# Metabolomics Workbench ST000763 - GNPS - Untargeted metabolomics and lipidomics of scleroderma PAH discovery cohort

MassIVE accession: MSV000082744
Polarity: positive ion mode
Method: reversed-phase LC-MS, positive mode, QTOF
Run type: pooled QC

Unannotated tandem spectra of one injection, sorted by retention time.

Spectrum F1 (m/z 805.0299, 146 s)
104.110 3
184.070 1
459.225 2
491.796 9
491.817 3
500.799 3
522.325 16
522.812 2
524.383 3
546.339 2
546.367 4
685.465 5
703.455 2
706.451 1
745.132 7
786.529 2
788.541 6
805.024 100

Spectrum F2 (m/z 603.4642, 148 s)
321.211 100
603.467 95

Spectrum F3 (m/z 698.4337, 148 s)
515.372 8
521.136 4
526.185 4
581.242 7
582.245 24
594.166 5
637.306 11
638.157 32
638.308 100
639.364 11
698.434 35

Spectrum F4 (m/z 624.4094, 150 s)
59.063 12
88.115 3
184.073 3
256.300 1
259.015 2
291.196 1
459.213 2
461.205 2
520.276 1
553.479 1
561.490 4
564.336 2
571.474 1
588.333 2
589.443 2
589.480 2
607.485 2
624.416 100

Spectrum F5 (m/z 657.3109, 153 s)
527.184 4
528.187 5
581.241 6
582.241 5
583.247 10
584.250 31
637.302 16
638.307 14
639.309 5
640.312 100

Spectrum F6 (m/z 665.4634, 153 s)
100.113 60
116.107 13
184.074 100
185.074 30
219.179 15
345.319 13
525.200 12
555.259 34
581.247 25
582.250 19
605.409 19
637.298 80
638.298 65
638.324 10
639.322 20
654.328 42
655.334 10
656.281 43

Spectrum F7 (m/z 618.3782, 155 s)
88.077 1
88.114 35
119.084 2
263.128 1
397.203 2
531.273 10
559.170 3
618.377 100

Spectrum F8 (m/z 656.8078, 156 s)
337.023 3
525.180 8
526.181 4
527.184 9
581.241 34
582.248 10
583.246 37
584.252 5
637.304 100
638.308 5
639.309 99
640.312 24
648.295 5
654.331 17
656.806 34

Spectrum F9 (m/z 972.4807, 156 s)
581.240 17
637.303 100
638.309 9
654.331 40
972.477 28

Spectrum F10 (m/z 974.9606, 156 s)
581.240 14
637.305 100
638.308 15
639.310 7
640.313 4
654.332 18
655.330 3
659.286 68
660.290 5
966.441 3
974.958 73

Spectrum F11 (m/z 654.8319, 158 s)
337.023 6
393.086 5
469.117 3
525.179 16
526.183 5
581.241 55
582.245 23
637.303 100
638.308 76
654.830 4

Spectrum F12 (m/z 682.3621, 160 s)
525.181 2
581.243 11
637.306 24
682.362 100

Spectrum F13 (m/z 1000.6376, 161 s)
151.097 33
347.316 44
364.342 100
637.306 4
659.277 3
1000.634 58

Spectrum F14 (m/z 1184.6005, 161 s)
397.200 5
531.273 100
548.301 9
637.305 21
654.331 8
1184.596 60

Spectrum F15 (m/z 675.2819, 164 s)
184.073 8
498.153 4
556.170 4
557.164 3
571.176 7
614.179 7
615.183 100
615.278 4
615.429 8
616.176 39
617.179 33
639.451 7

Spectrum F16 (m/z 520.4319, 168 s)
102.128 4
184.072 5
205.157 4
223.169 10
239.162 11
240.164 5
251.198 6
255.296 4
279.232 19
304.235 5
391.281 3
467.386 14
485.403 17
503.309 8
503.409 100

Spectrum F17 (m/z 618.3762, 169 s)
88.076 2
88.114 44
119.086 2
397.200 1
531.275 10
559.167 2
618.376 100

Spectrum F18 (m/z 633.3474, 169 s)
59.063 15
100.113 4
101.116 5
102.129 28
103.088 8
103.131 5
119.085 4
353.200 4
498.150 14
513.324 3
533.289 8
534.283 15
556.163 3
557.160 8
560.149 3
571.181 21
615.161 9
616.177 100

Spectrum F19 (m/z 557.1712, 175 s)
223.063 16
224.064 14
225.061 14
269.001 11
282.050 11
283.050 14
284.045 11
356.072 27
357.066 43
358.068 57
371.100 17
372.101 45
373.101 51
374.100 100
522.143 13
540.147 22
540.260 82
557.170 66

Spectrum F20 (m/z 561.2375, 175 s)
88.119 1
309.139 1
360.069 1
543.370 1
543.466 1
543.497 1
559.456 4
561.237 100

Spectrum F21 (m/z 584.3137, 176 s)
159.081 20
175.016 5
220.180 6
231.075 6
351.195 5
357.064 5
371.104 5
372.105 6
373.098 21
483.193 12
497.284 5
513.471 5
539.167 5
539.256 90
567.446 7
567.467 9
582.346 5
584.314 100

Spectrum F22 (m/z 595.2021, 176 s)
59.064 24
217.158 1
391.352 2
392.363 2
401.341 1
461.122 1
524.446 1
542.470 5
559.474 10
560.457 5
560.479 12
577.482 11
578.447 1
578.495 7
593.282 1
595.204 100

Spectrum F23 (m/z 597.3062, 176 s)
59.063 28
219.173 7
269.138 5
281.247 16
317.265 6
403.211 9
455.132 19
526.467 5
537.279 16
544.478 15
561.484 5
561.510 3
562.489 32
579.437 5
579.490 9
579.518 6
580.507 8
597.309 100

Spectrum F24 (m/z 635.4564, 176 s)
59.064 3
102.130 1
103.088 1
103.132 1
337.201 1
337.211 1
355.215 13
356.072 1
419.170 1
471.316 1
532.295 2
553.257 20
553.301 1
575.399 1
597.453 1
600.444 2
618.202 3
635.460 100

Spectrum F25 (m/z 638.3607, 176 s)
59.063 4
100.112 31
101.114 6
521.140 5
526.174 10
527.020 13
539.237 6
539.264 7
543.052 12
553.246 12
578.327 7
578.356 8
581.224 8
582.251 28
594.183 7
621.327 5
621.511 10
638.359 100

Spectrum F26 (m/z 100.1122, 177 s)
53.042 5
55.058 100
83.087 80
100.114 77

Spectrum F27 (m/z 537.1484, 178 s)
207.031 3
223.062 24
266.998 29
269.136 10
281.053 21
282.049 4
297.085 5
341.007 4
341.024 5
355.069 76
371.102 100
403.205 4
403.223 3
420.243 3
429.091 3
454.233 3
519.512 4
520.413 4

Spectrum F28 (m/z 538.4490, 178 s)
88.114 8
184.070 7
223.169 11
224.070 5
266.997 4
267.997 6
281.048 7
355.068 9
356.070 10
371.103 7
372.095 18
373.318 4
405.374 4
457.401 4
467.391 4
485.398 10
503.412 31
521.420 100

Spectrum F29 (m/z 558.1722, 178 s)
209.031 11
223.062 15
224.065 11
225.059 25
269.001 15
270.993 13
283.050 18
357.066 55
358.073 22
359.064 67
371.101 11
372.106 17
373.097 86
374.101 44
375.098 100
523.131 12
541.140 14
558.170 83

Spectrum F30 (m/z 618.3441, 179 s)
88.076 4
88.113 100
119.085 5
435.170 3
531.273 22
559.171 5
573.315 5

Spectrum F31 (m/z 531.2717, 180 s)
119.086 56
133.065 11
235.150 3
243.103 2
263.128 10
307.118 5
397.203 12
411.180 9
531.274 100

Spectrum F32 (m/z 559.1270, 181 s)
226.066 4
358.075 3
358.083 1
372.098 2
373.084 1
374.090 2
374.107 2
375.339 1
376.088 1
376.112 2
523.456 3
524.127 2
542.297 4
559.130 100

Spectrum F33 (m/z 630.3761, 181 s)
100.113 20
119.085 11
133.065 2
263.129 4
307.119 2
397.202 7
411.180 3
531.276 61
630.379 100

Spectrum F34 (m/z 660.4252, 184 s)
88.112 12
161.135 1
184.073 2
369.220 1
387.237 1
397.203 1
455.380 1
483.365 2
573.305 2
600.379 2
615.176 3
622.452 1
625.172 4
625.452 4
625.476 3
643.414 2
643.490 1
660.423 100

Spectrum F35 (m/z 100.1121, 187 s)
53.042 4
55.057 100
58.070 3
83.087 81
100.114 86

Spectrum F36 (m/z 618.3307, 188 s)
337.236 1
500.160 1
559.168 3
618.329 100

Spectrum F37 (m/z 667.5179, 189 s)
309.210 18
323.225 17
383.247 3
607.495 17
667.515 100

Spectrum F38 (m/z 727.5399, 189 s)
309.209 11
323.224 10
383.249 7
443.267 15
607.495 16
667.516 100
727.536 9

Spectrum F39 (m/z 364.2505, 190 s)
57.073 3
253.255 4
254.255 5
255.260 13
273.268 5
323.227 50
327.289 7
328.297 4
329.295 100
347.308 62

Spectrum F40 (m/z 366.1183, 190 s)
84.083 24
88.113 65
180.085 22
181.055 49
222.129 17
223.112 97
266.119 14
279.092 73
282.179 37
282.199 19
324.196 20
325.236 100
331.237 15
331.295 10
348.279 16
348.992 16
349.299 31
349.326 10

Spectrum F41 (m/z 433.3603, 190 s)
119.084 42
120.086 29
135.079 16
136.083 10
147.115 8
271.208 19
282.147 22
299.261 11
313.263 11
367.282 43
373.289 91
391.224 19
398.301 8
405.384 12
415.354 28
415.380 18
416.215 100
416.246 8

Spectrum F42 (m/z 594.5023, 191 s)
279.233 4
391.358 3
405.373 11
419.389 4
477.389 6
523.446 6
541.461 15
559.471 100
577.481 66
594.496 31

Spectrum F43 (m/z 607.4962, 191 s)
165.090 3
323.227 97
431.391 7
607.494 100

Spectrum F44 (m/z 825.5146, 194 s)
481.213 10
678.471 3
705.465 100
765.487 27
825.525 78

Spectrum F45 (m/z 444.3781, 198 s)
59.063 36
185.117 3
199.076 3
299.171 2
310.210 2
323.228 8
324.230 28
345.355 2
363.369 2
381.370 4
381.380 3
384.249 4
399.253 10
409.370 7
427.227 2
427.312 10
427.367 4
444.380 100

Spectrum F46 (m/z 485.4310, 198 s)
59.063 7
88.114 6
100.113 40
323.228 16
324.225 27
326.294 7
365.227 4
365.262 5
384.251 11
425.174 6
425.212 6
425.318 4
427.303 8
432.396 6
444.257 7
450.411 7
468.411 6
485.432 100

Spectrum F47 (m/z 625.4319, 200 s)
165.090 4
413.266 2
432.388 11
453.121 3
505.195 2
509.193 4
521.212 5
562.493 2
563.249 3
565.181 3
565.248 14
565.282 4
565.357 8
580.499 3
607.453 3
608.195 2
608.420 2
625.431 100

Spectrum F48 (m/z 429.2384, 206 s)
59.062 2
88.113 3
89.118 1
100.116 1
102.127 2
165.096 2
205.125 1
309.210 1
309.243 1
325.001 1
341.027 1
346.148 1
368.968 1
380.327 1
384.320 1
394.336 1
412.217 1
429.240 100

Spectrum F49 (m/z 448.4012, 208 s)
88.113 22
102.129 8
126.028 5
129.049 7
149.020 4
267.274 15
349.325 9
365.169 12
413.322 44
413.347 33
430.094 13
430.382 16
431.337 100

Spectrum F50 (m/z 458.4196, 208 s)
59.062 5
88.113 69
111.090 3
173.044 4
189.113 4
242.251 4
285.177 5
286.170 3
337.237 4
338.202 7
338.244 13
395.403 4
398.295 33
423.379 12
441.316 12
441.360 4
441.401 4
458.421 100

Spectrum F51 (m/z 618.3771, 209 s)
88.076 1
88.113 19
119.083 1
397.204 1
498.169 1
531.258 1
531.278 2
545.172 1
559.168 7
618.376 100

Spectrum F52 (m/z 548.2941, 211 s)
119.085 21
133.064 6
251.199 3
279.232 4
307.115 3
397.200 12
411.180 3
531.274 100
531.436 9
548.301 8

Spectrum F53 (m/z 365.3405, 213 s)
67.057 15
88.109 19
109.102 100
138.028 9
179.078 14
193.103 15
200.942 11
222.160 20
223.137 16
239.234 29
240.125 16
281.197 35
282.132 9
282.150 31
305.193 14
323.135 9
323.174 14
323.204 28

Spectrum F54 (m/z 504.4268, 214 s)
59.062 4
88.114 7
114.091 8
133.066 7
149.022 5
164.085 7
165.092 4
337.213 4
384.257 4
391.278 12
428.364 100
446.375 55
469.332 3
469.352 24
487.293 6
504.423 51

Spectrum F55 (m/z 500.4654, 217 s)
83.088 6
88.115 6
100.113 37
102.128 11
374.961 5
383.357 9
401.353 5
405.374 4
423.390 4
447.410 4
447.420 5
465.306 6
465.403 7
465.427 5
483.302 3
483.355 9
483.438 3
500.464 100

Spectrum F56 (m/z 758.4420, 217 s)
88.114 8
184.073 10
431.226 1
503.094 1
617.168 1
638.144 1
654.359 1
671.336 1
673.305 1
696.398 1
698.177 1
698.355 1
740.513 1
741.458 1
758.442 100

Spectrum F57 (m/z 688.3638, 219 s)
105.071 8
149.023 6
285.172 13
391.272 5
391.289 10
413.212 8
431.227 37
465.178 5
503.306 13
511.257 8
549.271 11
549.290 6
551.286 47
625.413 12
653.467 5
671.343 71
671.486 5
688.372 100

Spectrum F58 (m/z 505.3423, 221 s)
59.062 18
88.112 2
115.089 2
119.087 1
133.069 2
149.023 1
188.151 1
249.155 1
447.386 2
487.421 2
488.296 5
496.882 1
505.342 100

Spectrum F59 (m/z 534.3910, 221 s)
88.077 2
88.113 41
144.112 2
397.037 5
397.057 2
418.170 3
419.165 4
427.090 6
433.137 2
439.122 7
439.147 3
476.303 2
499.219 2
517.224 3
517.240 2
517.329 2
517.444 3
534.392 100

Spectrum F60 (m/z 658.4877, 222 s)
133.065 2
133.086 1
177.090 22
459.252 4
473.268 1
595.443 1
598.426 3
658.487 100
